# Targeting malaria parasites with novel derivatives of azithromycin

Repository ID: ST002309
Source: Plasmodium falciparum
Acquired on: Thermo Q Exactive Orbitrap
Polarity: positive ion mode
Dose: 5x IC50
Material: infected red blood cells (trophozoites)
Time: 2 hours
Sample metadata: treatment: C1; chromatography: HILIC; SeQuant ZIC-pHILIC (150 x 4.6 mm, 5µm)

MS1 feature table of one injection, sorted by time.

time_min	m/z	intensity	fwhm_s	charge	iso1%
18.81	340.718	4.1e4	126	-	-
18.81	594.753	2.7e4	13	-	-
18.82	278.861	6.1e4	39	-	-
18.82	85.064	4.3e4	431	-	-
18.82	498.402	4.3e4	41	-	-
18.82	212.074	4.2e4	154	-	-
18.82	184.074	4.0e4	15	-	-
18.82	292.942	3.5e4	10	-	-
18.82	162.076	3.3e4	34	-	-
18.84	235.950	3.1e4	11	-	-
18.84	172.097	2.5e4	14	-	-
18.86	262.886	8.5e4	38	-	-
18.86	163.075	2.6e4	9	-	-
18.86	300.707	2.3e4	11	-	-
18.87	340.225	8.4e4	327	2	31
18.87	151.096	2.7e4	15	-	-
18.87	193.143	2.4e4	14	-	-
18.87	701.495	2.3e4	11	-	-
18.87	143.107	2.3e4	12	-	-
18.89	698.543	3.7e4	4	-	-
18.89	227.129	3.3e4	11	-	-
18.89	272.234	3.1e4	17	-	-
18.89	340.417	2.4e4	12	-	-
18.91	97.991	8.5e4	47	-	-
18.91	340.339	6.9e4	20	-	-
18.91	218.975	4.6e4	25	-	-
18.91	453.465	3.6e4	5	-	-
18.91	284.222	3.4e4	10	-	-
18.91	398.814	3.0e4	8	-	-
18.91	572.778	2.8e4	8	-	-
18.91	145.097	2.3e4	7	-	-
18.91	338.892	2.3e4	6	-	-
18.92	227.138	5.8e4	21	-	-
18.92	227.219	4.8e4	9	-	-
18.92	294.207	4.6e4	73	-	-
18.92	212.135	3.7e4	11	-	-
18.92	340.095	2.6e4	9	2	36
18.94	120.966	6.9e4	26	-	-
18.94	340.203	5.8e4	34	2	37
18.94	227.213	5.0e4	11	-	-
18.94	453.451	4.5e4	9	-	-
18.94	212.130	3.8e4	7	-	-
18.94	340.831	3.7e4	8	-	-
18.94	227.145	3.5e4	16	-	-
18.94	262.898	2.4e4	7	-	-
18.96	340.191	1.0e5	13	-	-
18.96	252.144	3.6e4	13	-	-
18.96	146.081	2.8e4	8	-	-
18.97	206.654	2.9e4	9	-	-
18.97	212.068	2.6e4	11	-	-
18.99	164.920	5.3e4	105	-	-
18.99	195.065	4.8e4	105	-	-
18.99	240.916	2.9e4	13	-	-
18.99	462.851	2.8e4	23	-	-
18.99	420.797	2.4e4	11	-	-
19.01	496.785	3.1e4	26	-	-
19.04	206.152	9.7e4	23	-	-
19.04	453.466	3.2e4	9	-	-
19.04	203.107	2.7e4	14	-	-
19.04	116.071	2.4e4	33	-	-
19.06	332.258	3.3e4	7	-	-
19.06	340.840	2.4e4	9	-	-
19.07	227.194	2.3e4	6	-	-
19.09	375.260	4.2e4	10	-	-
19.09	128.143	3.6e4	25	-	-
19.09	310.243	3.2e4	7	-	-
19.09	351.751	2.7e4	8	-	-
19.09	454.848	2.7e4	11	-	-
19.09	177.091	2.6e4	28	-	-
19.13	340.330	3.0e4	8	-	-
19.13	257.152	2.9e4	8	-	-
19.14	392.287	2.8e4	15	-	-
19.14	308.568	2.3e4	5	-	-
19.16	262.898	3.9e4	10	-	-
19.16	227.214	2.6e4	6	-	-
19.18	340.096	3.1e4	41	3	71
19.18	453.452	2.4e4	6	-	-
19.19	340.416	2.3e4	12	-	-
19.21	344.310	2.4e4	6	-	-
19.23	198.943	3.6e4	16	-	-
19.24	235.118	2.8e4	10	-	-
19.26	226.180	5.1e4	93	-	-
19.26	123.055	4.2e4	19	-	-
19.26	146.081	2.8e4	4	-	-
19.26	265.886	2.5e4	8	-	-
19.28	340.294	3.6e4	8	-	-
19.28	236.181	2.8e4	8	-	-
19.29	375.763	2.5e4	5	-	-
19.31	349.766	5.7e4	15	-	-
19.33	340.726	2.6e4	21	-	-
19.33	453.225	2.5e4	5	-	-
19.34	97.991	1.0e5	23	-	-
19.34	453.277	6.2e4	351	-	-
19.34	340.190	3.5e4	11	-	-
19.36	227.152	5.5e4	259	-	-
19.38	340.327	8.9e4	10	2	47
19.38	227.213	6.1e4	10	-	-
19.38	212.129	4.7e4	14	-	-
19.38	212.056	3.5e4	10	-	-
19.38	187.144	2.6e4	20	-	-
19.38	172.097	2.6e4	5	-	-
19.39	462.850	2.8e4	12	-	-
19.43	340.179	6.6e4	9	-	-
19.43	227.130	4.0e4	11	1	25
19.43	151.096	3.0e4	53	-	-
19.43	398.324	2.8e4	8	-	-
19.43	340.427	2.7e4	18	-	-
19.48	453.410	5.5e4	167	-	-
19.48	453.292	4.9e4	96	-	-
19.48	340.804	3.0e4	30	-	-
19.48	145.097	2.7e4	7	-	-
19.48	412.795	2.4e4	8	-	-
19.50	526.373	2.4e4	3	-	-
19.53	453.430	2.7e4	17	-	-
19.53	212.061	2.5e4	11	-	-
19.53	227.206	2.5e4	25	-	-
19.55	212.112	5.1e4	13	-	-
19.55	342.265	4.3e4	5	-	-
19.55	454.848	2.7e4	11	-	-
19.55	310.243	2.7e4	9	-	-
19.56	213.178	2.8e4	17	-	-
19.58	357.283	4.4e4	18	-	-
19.58	498.402	4.1e4	13	-	-
19.58	432.885	2.3e4	14	-	-
19.58	196.134	2.3e4	47	-	-
19.60	272.233	3.1e4	24	-	-
19.60	398.823	2.8e4	16	-	-
19.60	118.123	2.3e4	11	-	-
19.63	599.401	4.2e4	7	-	-
19.63	221.117	3.8e4	9	-	-
19.63	217.180	3.1e4	14	-	-
19.63	262.908	2.6e4	25	-	-
19.65	383.217	3.6e4	18	-	-
19.65	227.139	3.2e4	13	-	-
19.65	160.097	2.4e4	8	-	-
19.66	302.565	5.7e4	19	-	-
19.66	277.180	3.4e4	29	-	-
19.71	198.906	6.5e4	93	-	-
19.71	340.328	5.7e4	6	2	59
19.71	340.178	4.1e4	6	-	-
19.71	198.896	3.5e4	15	-	-
19.71	250.189	3.2e4	7	-	-
19.73	336.129	4.6e4	23	-	-
19.75	234.077	9.9e4	190	-	-
19.75	128.954	7.0e4	108	-	-
19.76	1111.438	5.9e4	21	1	77
19.76	556.224	4.3e4	22	-	-
19.78	312.217	4.4e4	12	-	-
19.78	1111.940	2.9e4	18	2	156
19.80	340.840	3.7e4	8	-	-
19.80	284.222	3.7e4	18	-	-
19.80	891.343	3.2e4	6	-	-
19.80	462.851	3.1e4	9	-	-
19.80	453.429	2.8e4	8	-	-
19.80	277.731	2.7e4	7	-	-
19.80	834.332	2.6e4	7	-	-
19.82	231.124	2.6e4	22	-	-
19.83	698.543	2.6e4	10	-	-
19.83	701.493	2.4e4	13	-	-
19.85	97.991	1.1e5	33	-	-
19.85	142.948	1.1e5	129	-	-
19.85	217.950	5.7e4	40	-	-
19.85	164.930	5.5e4	83	-	-
19.85	833.831	3.3e4	16	-	-
19.85	170.118	2.5e4	7	-	-
19.87	218.984	5.3e4	91	-	-
19.87	217.068	4.0e4	49	-	-
19.87	212.056	2.5e4	4	-	-
19.88	227.129	4.7e4	7	-	-
19.88	285.742	4.2e4	28	-	-
19.88	398.325	2.6e4	12	-	-
19.88	187.144	2.4e4	20	-	-
19.90	340.203	5.2e4	37	-	-
19.90	453.258	2.9e4	12	-	-
19.90	154.086	2.5e4	9	-	-
19.93	362.789	3.0e4	8	-	-
19.93	186.124	2.3e4	10	-	-
19.95	250.118	4.7e4	152	-	-
19.95	227.138	4.1e4	5	-	-
19.95	212.061	2.9e4	7	-	-
19.95	227.220	2.9e4	10	-	-
19.97	453.238	3.3e4	7	-	-
19.97	340.692	2.5e4	7	-	-
19.98	413.791	5.3e4	98	-	-
19.98	462.350	3.9e4	8	-	-
19.98	332.258	3.3e4	8	-	-
20.00	136.931	2.4e4	20	-	-
20.02	262.897	3.1e4	6	-	-
20.02	310.243	3.0e4	8	-	-
20.02	203.053	2.3e4	15	-	-
20.03	239.932	2.3e4	9	-	-
20.05	199.930	2.4e4	6	-	-
20.05	168.946	2.3e4	8	-	-
20.08	340.428	2.3e4	38	-	-
20.10	435.333	3.3e4	10	-	-
20.10	146.081	2.6e4	9	-	-
20.12	236.181	2.7e4	12	-	-
20.14	167.053	2.7e4	9	-	-
20.15	340.315	5.5e4	47	-	-
20.15	340.095	3.0e4	15	-	-
20.17	176.924	4.5e4	114	-	-
20.17	462.851	2.4e4	19	-	-
20.19	224.100	3.1e4	5	-	-
20.20	212.112	4.9e4	11	-	-
20.22	528.062	6.1e4	15	-	-
20.22	528.313	4.1e4	24	-	-
20.22	212.129	3.9e4	14	-	-
20.22	212.056	3.6e4	11	-	-
20.24	703.413	3.2e4	12	3	117
20.24	239.933	2.6e4	7	-	-
20.25	285.742	4.9e4	42	-	-
20.25	227.156	2.7e4	37	-	-
20.27	97.991	1.2e5	14	-	-
20.27	317.171	3.4e4	23	-	-
20.27	340.422	2.9e4	17	-	-
20.27	299.713	2.6e4	13	-	-
20.27	189.123	2.3e4	5	-	-
20.29	300.204	6.3e4	116	-	-
20.29	340.339	5.0e4	8	2	58
20.29	212.134	2.5e4	9	-	-
20.29	453.466	2.5e4	11	-	-
20.30	285.241	1.1e5	180	-	-
20.30	340.191	6.7e4	17	2	31
20.30	227.139	4.0e4	9	-	-
20.30	227.219	3.5e4	11	-	-
20.30	453.239	3.4e4	11	-	-
20.30	151.097	2.8e4	11	-	-
20.30	132.066	2.8e4	25	-	-
20.30	212.062	2.7e4	9	-	-
20.32	238.898	2.8e4	13	-	-
20.32	398.822	2.3e4	18	-	-
20.34	527.811	5.9e4	13	-	-
20.34	714.727	4.0e4	8	-	-
20.34	196.105	2.3e4	8	-	-
20.36	100.039	2.6e4	9	-	-
20.37	612.837	4.3e4	11	-	-
20.37	659.592	3.7e4	7	-	-
20.37	174.113	2.6e4	9	-	-
20.37	114.055	2.5e4	6	-	-
20.39	453.410	4.4e4	27	-	-
20.39	659.903	4.3e4	14	-	-
20.39	162.076	3.0e4	24	-	-
20.39	412.796	2.8e4	16	-	-
20.39	144.927	2.4e4	10	-	-
20.40	268.893	2.5e4	24	-	-
20.40	308.568	2.4e4	5	-	-
20.42	302.899	3.4e4	18	-	-
20.42	302.869	2.3e4	7	-	-
20.44	612.765	6.2e4	10	-	-
20.44	659.748	5.1e4	9	-	-
20.46	184.073	2.5e4	25	-	-
20.46	145.097	2.4e4	6	-	-
20.46	217.941	2.4e4	11	-	-
20.49	351.751	2.4e4	14	-	-
20.51	97.991	1.3e5	15	-	-
20.51	195.968	3.7e4	30	-	-
20.51	128.071	3.4e4	25	-	-
20.54	212.112	5.3e4	75	-	-
20.56	362.789	2.6e4	15	-	-
20.57	300.707	3.2e4	10	-	-
20.57	118.050	2.7e4	7	-	-
20.57	302.898	2.6e4	7	-	-
20.59	158.154	3.5e4	4	-	-
20.59	412.796	2.8e4	5	-	-
20.61	369.249	9.2e4	16	1	21
20.61	185.129	5.3e4	15	-	-
20.62	340.294	3.4e4	20	-	-
20.62	227.212	3.3e4	23	-	-
20.64	236.149	4.7e4	93	-	-
20.68	453.430	2.4e4	14	-	-
20.71	118.086	7.7e4	28	-	-
20.73	146.165	9.6e4	181	-	-
20.73	340.180	5.5e4	14	-	-
20.73	340.327	5.1e4	14	-	-
20.73	453.448	3.1e4	25	-	-
20.73	453.222	2.9e4	13	-	-
20.73	340.093	2.4e4	12	-	-
20.74	340.191	5.5e4	8	2	36
20.74	177.958	5.0e4	75	-	-
20.74	453.239	2.5e4	8	-	-
20.76	104.107	1.4e5	19	-	-
20.76	227.132	2.7e4	13	-	-
20.76	167.053	2.5e4	14	-	-
20.83	199.930	2.3e4	12	-	-
20.84	227.138	3.5e4	13	-	-
20.88	414.291	2.3e4	7	-	-
20.90	104.107	9.4e4	9	-	-
20.90	340.178	3.8e4	7	-	-
20.90	302.899	2.9e4	6	-	-
20.90	276.196	2.6e4	6	-	-
20.93	462.350	2.9e4	11	-	-
20.96	202.922	5.8e4	176	-	-
21.03	340.339	5.3e4	6	2	46
21.03	453.410	3.4e4	41	-	-
21.03	227.218	3.2e4	5	-	-
21.03	453.239	2.8e4	8	-	-
21.05	340.294	3.4e4	37	-	-
21.05	114.091	2.4e4	28	-	-
21.07	310.169	2.7e4	20	-	-
21.15	498.402	5.3e4	108	-	-
21.17	265.112	1.4e5	42	-	-
21.19	118.086	7.1e4	70	-	-
21.20	175.144	5.6e4	13	-	-
21.24	453.293	3.0e4	21	-	-
21.25	97.991	1.5e5	29	-	-
21.25	340.329	5.7e4	5	2	45
21.25	340.178	4.7e4	5	-	-
21.25	227.213	3.8e4	7	-	-
21.25	453.450	3.2e4	6	-	-
21.25	212.129	3.0e4	5	-	-
21.36	340.339	3.4e4	12	-	-
21.37	299.713	2.5e4	4	-	-
21.43	123.040	2.4e4	99	-	-
21.44	340.181	3.2e4	11	-	-
21.49	96.957	4.9e4	74	-	-
21.49	304.937	2.6e4	97	-	-
21.51	272.234	4.1e4	106	-	-
21.62	246.181	1.2e5	11	1	10
21.62	252.163	5.1e4	10	2	34
21.70	340.190	2.9e4	9	-	-
21.70	227.137	2.4e4	6	-	-
21.70	340.342	2.3e4	9	2	57
21.79	263.910	2.3e4	63	-	-
21.80	96.957	4.9e4	34	-	-
21.87	116.002	2.7e4	56	-	-
21.87	362.789	2.4e4	6	-	-
21.87	157.029	2.3e4	29	-	-
21.94	236.897	3.5e4	80	-	-
22.05	115.087	5.9e4	14	-	-
22.06	116.071	1.4e5	15	1	8
22.30	227.137	2.8e4	19	-	-
22.34	139.123	2.3e4	167	-	-
22.60	300.265	3.7e4	52	-	-
22.66	244.097	4.0e4	14	-	-
22.68	191.077	5.7e4	15	-	-
22.68	225.052	5.4e4	16	-	-
22.68	283.037	2.9e4	13	-	-
22.68	291.024	2.5e4	19	-	-
22.68	243.063	2.4e4	20	-	-
22.70	226.086	6.4e4	16	-	-
22.70	358.201	2.7e4	11	-	-
22.75	203.070	2.9e4	14	-	-
22.77	100.112	2.9e4	13	-	-
22.94	100.112	3.1e4	14	-	-
23.08	217.950	4.2e4	129	-	-
23.15	100.112	2.7e4	4	-	-
23.44	96.957	3.8e4	190	-	-
23.47	90.091	2.5e4	32	-	-
23.56	100.112	2.9e4	24	-	-
23.76	100.112	3.2e4	14	-	-
23.94	100.112	2.7e4	30	-	-
24.14	176.116	2.4e4	24	-	-
24.20	176.122	1.4e5	25	-	-
24.37	100.112	2.5e4	13	-	-
24.81	100.112	2.3e4	22	-	-
25.40	340.262	3.6e4	6	-	-
25.74	212.129	2.4e4	14	-	-
26.09	139.018	1.0e5	434	1	4
26.09	212.061	2.6e4	6	-	-
26.22	157.029	2.3e4	172	-	-
26.26	130.933	4.5e4	266	-	-
26.28	204.901	2.5e4	141	-	-
26.41	212.134	3.0e4	15	-	-
26.48	340.262	4.7e4	5	2	30
26.52	277.950	2.4e4	195	-	-
26.55	100.112	2.3e4	18	-	-
26.59	321.939	4.5e4	191	-	-
26.74	303.929	2.4e4	155	-	-
26.79	96.957	3.7e4	73	-	-
26.81	236.149	2.9e4	36	-	-
26.91	212.056	2.6e4	9	-	-
27.00	97.991	1.6e5	270	-	-
27.00	212.135	2.4e4	8	-	-
27.22	302.869	3.2e4	37	-	-
27.26	162.929	1.0e5	67	-	-
27.27	236.897	5.1e4	83	-	-
27.27	96.957	4.1e4	33	-	-
27.29	281.921	3.3e4	268	-	-
27.29	380.834	2.3e4	39	-	-
27.33	212.116	2.8e4	6	-	-
27.34	211.108	3.1e4	28	-	-
27.38	198.906	2.6e4	13	-	-
27.39	240.132	3.2e4	16	-	-
27.41	123.044	2.4e4	16	-	-
27.43	202.922	7.9e4	33	-	-
27.43	268.893	5.3e4	20	-	-
27.44	294.206	1.4e5	18	-	-
27.44	227.214	1.2e5	6	-	-
27.44	277.180	1.2e5	13	-	-
27.44	227.128	8.9e4	10	-	-
27.44	340.173	6.6e4	9	-	-
27.44	227.145	6.2e4	8	-	-
27.44	212.129	6.0e4	9	-	-
27.44	168.946	4.3e4	7	-	-
27.44	526.877	3.6e4	3	-	-
27.44	300.265	3.6e4	13	-	-
27.44	164.930	3.0e4	12	-	-
27.44	230.175	2.8e4	6	-	-
27.44	212.068	2.8e4	15	-	-
27.46	165.055	1.5e5	16	-	-
